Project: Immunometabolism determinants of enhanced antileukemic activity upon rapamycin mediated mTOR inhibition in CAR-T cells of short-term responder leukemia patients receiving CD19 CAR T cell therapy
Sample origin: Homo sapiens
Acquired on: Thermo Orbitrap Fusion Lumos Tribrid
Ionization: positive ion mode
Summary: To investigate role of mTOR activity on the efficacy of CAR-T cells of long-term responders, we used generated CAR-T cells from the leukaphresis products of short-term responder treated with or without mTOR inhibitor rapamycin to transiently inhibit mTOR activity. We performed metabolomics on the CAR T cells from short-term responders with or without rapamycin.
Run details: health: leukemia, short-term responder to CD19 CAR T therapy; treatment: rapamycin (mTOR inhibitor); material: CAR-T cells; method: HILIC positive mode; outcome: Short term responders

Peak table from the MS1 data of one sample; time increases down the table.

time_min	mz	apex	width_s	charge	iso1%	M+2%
4.46	200.128	1.4e5	114	-	-	-
4.47	333.335	1.3e5	11	-	-	-
4.49	98.060	1.4e5	41	-	-	-
4.49	280.191	1.3e5	86	-	-	-
4.49	811.668	1.2e5	5	-	-	-
4.50	113.071	9.5e5	12	-	-	-
4.50	151.061	1.3e5	20	-	-	-
4.51	121.966	1.2e6	3	-	-	-
4.51	139.123	7.7e5	7	-	-	-
4.51	81.045	6.8e5	6	-	-	-
4.51	352.321	3.1e5	230	-	-	-
4.51	103.134	1.3e5	6	-	-	-
4.52	145.097	3.1e5	52	-	-	-
4.53	107.049	7.2e5	37	-	-	-
4.53	183.102	1.3e5	59	-	-	-
4.55	103.955	1.3e6	27	-	-	-
4.55	144.987	3.7e5	21	-	-	-
4.56	127.087	1.4e6	17	1	9	-
4.56	424.363	1.5e5	76	-	-	-
4.59	107.049	7.3e5	4	1	16	-
4.59	238.192	1.4e5	69	-	-	-
4.60	100.076	7.0e5	2	-	-	-
4.60	97.076	6.6e5	41	-	-	-
4.60	117.102	1.2e5	111	-	-	-
4.62	139.123	7.8e5	5	-	-	-
4.62	282.279	3.3e5	20	-	-	-
4.62	146.983	1.6e5	7	-	-	-
4.62	99.044	1.5e5	62	-	-	-
4.62	610.184	1.1e5	23	-	-	-
4.63	81.045	7.7e5	5	-	-	-
4.64	300.290	2.8e5	19	-	-	-
4.65	75.100	5.2e5	73	-	-	-
4.66	144.989	4.1e5	8	-	-	-
4.67	107.049	8.6e5	6	-	-	-
4.67	103.134	1.3e5	11	-	-	-
4.68	127.087	1.3e6	2	-	-	-
4.69	121.966	1.4e6	5	-	-	-
4.69	99.055	7.8e5	2	-	-	-
4.69	818.605	1.9e5	29	-	-	-
4.69	292.191	1.2e5	25	-	-	-
4.70	123.964	6.7e5	12	-	-	-
4.71	100.076	6.0e5	4	-	-	-
4.71	113.060	1.5e5	44	-	-	-
4.71	75.055	1.2e5	25	-	-	-
4.72	127.087	1.2e6	5	-	-	-
4.72	241.086	1.4e5	22	-	-	-
4.72	159.113	1.4e5	17	-	-	-
4.72	512.415	1.3e5	42	-	-	-
4.73	274.955	2.8e5	66	-	-	-
4.74	408.369	1.4e5	21	-	-	-
4.75	734.569	1.2e5	9	-	-	-
4.75	340.348	1.2e5	13	-	-	-
4.78	854.568	1.3e5	9	-	-	-
4.78	161.092	1.2e5	16	-	-	-
4.79	99.055	9.8e5	7	-	-	-
4.79	100.076	7.6e5	6	-	-	-
4.79	154.123	1.2e5	36	-	-	-
4.81	774.636	1.2e5	6	-	-	-
4.81	211.133	1.2e5	12	-	-	-
4.83	121.966	1.2e6	4	-	-	-
4.83	792.590	7.3e5	28	-	-	-
4.83	858.599	2.4e5	14	-	-	-
4.84	430.389	1.2e5	32	-	-	-
4.85	429.089	1.4e5	49	-	-	-
4.86	99.055	1.1e6	5	-	-	-
4.86	790.574	4.3e5	13	1	59	-
4.86	793.593	3.8e5	24	-	-	-
4.86	860.615	2.2e5	16	-	-	-
4.86	392.228	1.3e5	20	-	-	-
4.87	121.966	1.3e6	2	-	-	-
4.87	139.123	8.6e5	14	-	-	-
4.87	103.134	1.6e5	14	-	-	-
4.87	432.239	1.1e5	20	-	-	-
4.88	109.076	2.2e5	174	-	-	-
4.90	856.584	2.5e5	13	-	-	-
4.90	178.287	2.1e5	6	-	-	-
4.90	629.195	1.2e5	7	-	-	-
4.91	373.098	1.6e5	7	-	-	-
4.91	72.081	1.3e5	93	-	-	-
4.92	121.966	1.3e6	5	-	-	-
4.92	103.955	1.1e6	11	-	-	-
4.92	144.988	4.4e5	13	-	-	-
4.92	290.269	2.1e5	27	-	-	-
4.92	859.603	1.5e5	17	-	-	-
4.92	270.279	1.3e5	6	-	-	-
4.92	354.337	1.3e5	25	-	-	-
4.93	814.687	3.5e5	42	-	-	-
4.93	857.588	1.7e5	8	-	-	-
4.93	230.248	1.7e5	3	-	-	-
4.94	123.964	6.1e5	7	-	-	-
4.94	153.091	1.1e5	5	-	-	-
4.95	820.621	3.3e5	17	1	61	-
4.95	864.646	1.4e5	23	-	-	-
4.95	242.284	1.2e5	97	-	-	-
4.95	168.113	1.1e5	25	-	-	-
4.96	99.055	1.2e6	20	-	-	-
4.96	115.123	3.2e5	34	-	-	-
4.96	830.569	2.1e5	17	1	67	-
4.96	144.991	1.4e5	8	-	-	-
4.96	811.669	1.3e5	31	-	-	-
4.96	819.609	1.1e5	26	-	-	-
4.97	81.045	7.6e5	9	-	-	-
4.97	97.040	2.4e5	52	-	-	-
4.97	862.629	1.6e5	24	-	-	-
4.97	343.296	1.1e5	54	-	-	-
4.99	256.264	1.3e5	13	-	-	-
4.99	702.214	1.2e5	14	-	-	-
5.00	114.066	1.3e6	2	-	-	-
5.00	121.966	1.3e6	3	-	-	-
5.00	100.076	7.4e5	12	-	-	-
5.00	143.082	2.7e5	48	-	-	-
5.01	139.123	8.6e5	18	-	-	-
5.01	270.145	1.5e5	18	-	-	-
5.01	254.175	1.5e5	20	-	-	-
5.01	140.002	1.2e5	5	-	-	-
5.02	102.134	2.3e5	28	-	-	-
5.02	102.135	1.4e5	5	-	-	-
5.03	262.192	1.3e5	22	-	-	-
5.04	796.621	1.3e6	18	1	55	26
5.04	832.585	1.2e6	14	-	-	-
5.04	795.609	4.8e5	31	-	-	-
5.04	136.112	1.5e5	9	-	-	-
5.05	836.615	1.5e6	23	1	47	-
5.05	823.602	1.5e5	3	-	-	-
5.06	144.985	3.4e5	18	-	-	-
5.06	267.207	2.0e5	24	-	-	-
5.06	824.614	1.5e5	21	-	-	-
5.06	284.331	1.4e5	14	-	-	-
5.06	253.191	1.2e5	6	-	-	-
5.06	246.243	1.2e5	17	-	-	-
5.07	794.605	1.0e6	32	-	-	-
5.07	833.588	6.4e5	15	-	-	-
5.07	113.071	4.7e5	31	-	-	-
5.07	329.113	1.6e5	30	-	-	-
5.07	118.032	1.2e5	8	-	-	-
5.09	121.966	1.1e6	2	-	-	-
5.09	822.637	1.9e5	28	-	-	-
5.10	187.957	1.7e5	30	-	-	-
5.11	343.295	1.5e5	8	-	-	-
5.11	100.076	6.7e5	6	-	-	-
5.11	820.583	1.2e5	10	-	-	-
5.12	115.069	5.9e5	5	-	-	-
5.12	90.067	1.3e5	19	-	-	-
5.12	102.120	1.2e5	9	-	-	-
5.12	823.641	1.2e5	7	-	-	-
5.13	838.629	7.2e5	20	1	48	28
5.13	113.060	1.2e5	25	-	-	-
5.13	496.421	1.2e5	38	-	-	-
5.13	89.843	1.2e5	13	-	-	-
5.14	473.265	1.2e5	6	-	-	-
5.15	121.966	1.3e6	4	-	-	-
5.15	770.604	7.1e5	29	1	47	-
5.15	104.992	2.3e5	22	-	-	-
5.15	822.599	2.2e5	16	-	-	-
5.15	782.606	1.5e5	13	-	-	-
5.15	230.004	1.3e5	7	-	-	-
5.15	731.608	1.2e5	14	-	-	-
5.15	841.649	1.2e5	5	-	-	-
5.16	776.558	1.3e6	19	-	-	-
5.16	196.181	1.7e5	26	-	-	-
5.16	758.605	1.4e5	12	-	-	-
5.16	218.154	1.3e5	30	-	-	-
5.16	728.559	1.2e5	5	-	-	-
5.16	173.071	1.2e5	3	-	-	-
5.17	100.076	7.6e5	25	-	-	-
5.17	570.457	1.7e5	19	-	-	-
5.17	157.134	1.6e5	65	-	-	-
5.17	89.060	1.2e5	5	-	-	-
5.18	773.625	3.9e5	29	-	-	-
5.18	804.552	1.5e5	16	-	-	-
5.18	123.055	1.2e5	5	-	-	-
5.19	102.132	8.3e5	58	-	-	-
5.19	81.045	7.8e5	16	-	-	-
5.19	777.562	6.4e5	17	-	-	-
5.19	164.007	1.5e5	23	-	-	-
5.19	815.693	1.5e5	28	-	-	-
5.19	101.071	1.2e5	7	-	-	-
5.20	121.966	1.3e6	3	-	-	-
5.20	774.543	7.1e5	13	1	44	-
5.20	796.583	4.5e5	16	1	62	-
5.20	144.985	4.2e5	7	-	-	-
5.20	102.125	3.5e5	9	-	-	-
5.20	102.091	3.2e5	56	-	-	-
5.20	146.983	1.8e5	7	-	-	-
5.20	139.112	1.2e5	5	-	-	-
5.21	111.055	5.2e5	29	-	-	-
5.21	123.092	1.4e5	14	-	-	-
5.22	842.662	1.6e5	19	-	-	-
5.22	284.332	1.2e5	11	-	-	-
5.23	799.639	1.4e5	12	-	-	-
5.24	103.955	1.4e6	15	-	-	-
5.24	780.589	4.4e5	22	-	-	-
5.24	743.578	1.8e5	19	-	-	-
5.24	702.541	1.4e5	6	-	-	-
5.24	207.159	1.2e5	4	-	-	-
5.25	795.571	1.4e5	18	-	-	-
5.25	373.098	1.3e5	12	-	-	-
5.26	178.288	3.2e5	3	-	-	-
5.26	362.326	1.7e5	15	-	-	-
5.27	781.593	2.3e5	22	-	-	-
5.28	745.594	8.2e5	19	-	-	-
5.28	779.578	4.7e5	21	-	-	-
5.28	318.191	1.3e5	10	-	-	-
5.29	123.964	7.3e5	28	-	-	-
5.29	129.066	4.5e5	36	-	-	-
5.29	103.125	2.3e5	63	-	-	-
5.30	214.253	1.6e5	102	-	-	-
5.31	742.575	3.6e5	14	-	-	-
5.31	767.578	1.4e5	5	-	-	-
5.32	611.540	2.0e5	19	-	-	-
5.32	762.545	1.5e5	9	-	-	-
5.32	205.170	1.2e5	9	-	-	-
5.33	778.573	9.5e5	21	-	-	-
5.33	139.123	8.4e5	20	-	-	-
5.33	111.055	7.0e5	7	-	-	-
5.33	86.952	1.6e5	13	-	-	-
5.33	799.603	1.6e5	20	-	-	-
5.33	356.071	1.4e5	7	-	-	-
5.33	208.999	1.4e5	5	-	-	-
5.33	147.055	1.3e5	4	-	-	-
5.33	129.102	1.3e5	52	-	-	-
5.33	253.191	1.2e5	11	-	-	-
5.34	121.966	1.5e6	9	-	-	-
5.34	81.045	7.8e5	8	-	-	-
5.35	99.055	1.3e6	7	-	-	-
5.35	764.559	1.3e5	10	-	-	-
5.35	137.046	9.4e5	2	-	-	-
5.35	111.055	6.2e5	3	-	-	-
5.35	114.070	2.7e5	11	-	-	-
5.35	817.649	1.7e5	16	-	-	-
5.35	609.524	1.7e5	12	-	-	-
5.35	290.160	1.5e5	9	-	-	-
5.35	394.353	1.4e5	102	-	-	-
5.36	147.977	2.3e5	14	-	-	-
5.36	146.118	2.1e5	19	-	-	-
5.36	217.015	1.9e5	23	-	-	-
5.36	103.134	1.6e5	3	-	-	-
5.37	144.989	4.0e5	27	-	-	-
5.37	235.913	3.7e5	5	-	-	-
5.37	798.599	3.2e5	20	-	-	-
5.37	610.184	1.3e5	4	-	-	-
5.38	115.063	3.3e5	21	-	-	-
5.38	137.107	1.3e5	3	-	-	-
5.39	772.621	7.6e5	30	-	-	-
5.39	780.553	5.7e5	19	1	67	-
5.39	262.192	1.5e5	14	-	-	-
5.39	164.007	1.4e5	5	-	-	-
5.40	716.559	6.3e5	25	-	-	-
5.40	800.615	6.1e5	20	1	52	-
5.40	739.547	1.9e5	22	-	-	-
5.40	570.458	1.5e5	6	-	-	-
5.40	157.974	1.4e5	7	-	-	-
5.41	87.402	1.6e5	19	-	-	-
5.41	242.284	1.2e5	5	-	-	-
5.42	751.546	1.2e6	30	-	-	-
5.42	774.637	7.4e5	20	-	-	-
5.43	738.543	3.6e5	17	-	-	-
5.43	227.126	1.5e5	14	-	-	-
5.43	102.134	1.4e5	3	-	-	-
5.43	838.630	1.2e5	2	-	-	-
5.44	717.562	3.2e5	18	-	-	-
5.44	740.556	1.8e5	13	-	-	-
5.44	103.134	1.4e5	7	-	-	-
5.44	187.957	1.2e5	7	-	-	-
5.45	775.641	4.3e5	19	-	-	-
5.45	270.145	1.2e5	5	-	-	-
5.46	484.282	2.9e5	16	-	-	-
5.46	250.105	1.3e5	5	-	-	-
5.47	144.989	4.6e5	16	-	-	-
5.47	584.512	2.0e5	15	-	-	-
5.47	512.415	1.7e5	9	-	-	-
5.47	164.007	1.4e5	5	-	-	-
5.47	181.170	1.3e5	10	-	-	-
5.48	129.066	5.7e5	25	-	-	-
5.48	268.104	3.7e5	18	-	-	-
5.48	87.400	3.0e5	15	-	-	-
5.48	802.629	2.5e5	16	-	-	-
5.49	361.274	2.3e5	19	-	-	-
5.49	87.511	1.7e5	14	-	-	-
5.49	195.138	1.2e5	3	-	-	-
5.50	111.055	8.6e5	5	-	-	-
5.50	844.652	1.3e5	5	-	-	-
5.51	97.076	7.1e5	27	-	-	-
5.51	274.274	3.7e5	183	-	-	-
5.51	364.261	2.0e5	13	-	-	-
5.51	87.624	1.4e5	11	-	-	-
5.52	168.983	1.2e5	12	-	-	-
5.53	628.195	1.8e5	55	-	-	-
5.53	731.576	1.5e5	3	-	-	-
5.53	80.503	1.4e5	14	-	-	-
5.53	74.099	1.2e5	4	-	-	-
5.54	121.966	1.2e6	4	-	-	-
5.54	101.107	6.2e5	106	-	-	-
5.54	583.509	3.8e5	14	-	-	-
5.54	100.112	1.2e5	6	-	-	-
5.54	385.346	1.2e5	7	-	-	-
5.55	297.083	1.8e5	5	-	-	-
5.55	772.584	9.4e5	22	-	-	-
5.55	111.055	8.5e5	2	-	-	-
5.55	775.603	8.2e5	22	-	-	-
5.55	180.102	1.3e5	5	-	-	-
5.55	87.625	1.3e5	14	-	-	-
5.56	116.107	3.2e5	199	-	-	-
5.56	89.060	1.4e5	5	-	-	-
5.56	139.050	1.4e5	11	-	-	-
5.56	253.191	1.3e5	6	-	-	-
5.56	299.062	1.3e5	10	-	-	-
5.58	754.571	6.3e5	36	-	-	-
5.58	723.515	2.2e5	18	-	-	-
5.58	199.180	1.9e5	15	-	-	-
5.58	373.098	1.4e5	8	-	-	-
5.59	773.588	4.6e5	21	-	-	-
5.59	468.390	1.5e5	12	-	-	-
5.59	178.123	1.4e5	11	-	-	-
5.60	776.607	2.7e5	17	-	-	-
5.60	302.306	1.8e5	20	-	-	-
5.60	248.059	1.7e5	56	-	-	-
5.61	74.098	2.6e5	8	-	-	-
5.61	138.043	2.5e5	14	-	-	-
5.61	104.992	2.0e5	19	-	-	-
5.61	82.053	1.3e5	30	-	-	-
5.61	153.139	1.2e5	30	-	-	-
5.62	142.123	1.8e5	22	-	-	-
5.63	111.055	9.3e5	6	-	-	-
5.63	306.005	3.3e5	16	-	-	-
5.63	755.577	3.1e5	19	1	36	-
5.63	102.132	2.5e5	6	-	-	-
5.63	254.018	1.7e5	15	-	-	-
5.63	238.192	1.2e5	6	-	-	-
5.64	139.123	8.9e5	38	-	-	-
5.64	722.511	4.4e5	22	-	-	-
5.64	270.243	1.2e5	5	-	-	-
5.65	818.638	2.3e5	8	-	-	-
5.65	757.557	2.0e5	22	-	-	-
5.65	110.060	1.5e5	17	-	-	-
5.65	84.285	1.4e5	19	-	-	-
5.65	432.280	1.3e5	16	-	-	-
5.65	740.522	1.2e5	7	-	-	-
5.65	162.969	1.2e5	10	-	-	-
5.66	774.600	1.5e6	20	-	-	-
5.66	360.363	1.8e5	21	-	-	-
5.67	719.578	9.7e5	30	-	-	-
5.67	84.511	4.9e5	15	-	-	-
5.67	388.254	1.7e5	48	-	-	-
5.67	200.128	1.3e5	11	-	-	-
5.68	125.000	1.5e5	5	-	-	-
5.68	713.530	1.3e5	8	-	-	-
5.68	346.132	1.2e5	10	-	-	-
5.69	171.149	4.8e5	360	-	-	-
5.69	756.553	3.9e5	23	-	-	-
5.69	732.588	2.4e5	23	-	-	-
5.69	860.510	1.9e5	16	-	-	-
5.69	780.552	1.4e5	11	-	-	-
5.69	123.092	1.4e5	34	-	-	-
5.69	184.108	1.3e5	10	-	-	-
5.69	121.966	1.3e6	5	-	-	-
5.69	196.126	1.8e5	14	-	-	-
5.70	111.055	1.1e6	4	-	-	-
5.70	84.509	1.0e6	15	-	-	-
5.70	100.076	7.6e5	11	-	-	-
5.70	184.073	7.1e5	41	-	-	-
5.70	730.538	4.1e5	27	-	-	-
5.70	84.621	3.9e5	16	-	-	-
5.70	355.070	3.8e5	205	-	-	-
5.70	272.186	2.1e5	42	-	-	-
5.70	84.622	1.9e5	21	-	-	-
5.70	496.421	1.5e5	22	-	-	-
5.71	81.045	8.5e5	19	-	-	-
5.71	138.049	8.4e5	17	-	-	-
5.71	178.287	3.4e5	7	-	-	-
5.71	712.527	3.1e5	11	-	-	-
5.71	190.145	1.3e5	11	-	-	-
5.71	217.105	1.2e5	7	-	-	-
5.72	97.076	7.3e5	9	-	-	-
5.72	691.546	3.5e5	16	-	-	-
5.72	163.123	1.3e5	4	-	-	-
5.72	651.535	1.3e5	19	-	-	-
5.73	731.576	2.1e5	23	-	-	-
5.73	98.984	2.0e5	53	-	-	-
5.73	733.592	1.6e5	19	-	-	-
5.73	424.364	1.5e5	25	-	-	-
5.73	179.107	1.3e5	3	-	-	-
5.73	110.021	1.2e5	6	-	-	-
5.74	256.264	1.2e5	18	-	-	-
5.75	690.543	8.0e5	17	-	-	-
5.75	729.562	3.5e5	17	-	-	-
5.75	764.601	2.7e5	11	-	-	-
5.75	231.124	1.7e5	15	-	-	-
5.75	181.028	1.3e5	9	-	-	-
5.76	726.540	1.0e6	33	1	46	-
5.76	554.176	1.7e5	71	-	-	-
5.76	218.154	1.4e5	11	-	-	-
5.76	168.113	1.3e5	14	-	-	-
5.76	253.191	1.3e5	87	-	-	-
5.77	791.541	3.5e5	16	-	-	-
5.77	731.541	2.3e5	26	-	-	-
5.77	213.113	2.2e5	84	-	-	-
5.77	137.096	1.6e5	10	-	-	-
5.77	244.227	1.4e5	7	-	-	-
5.77	128.071	1.4e5	10	-	-	-
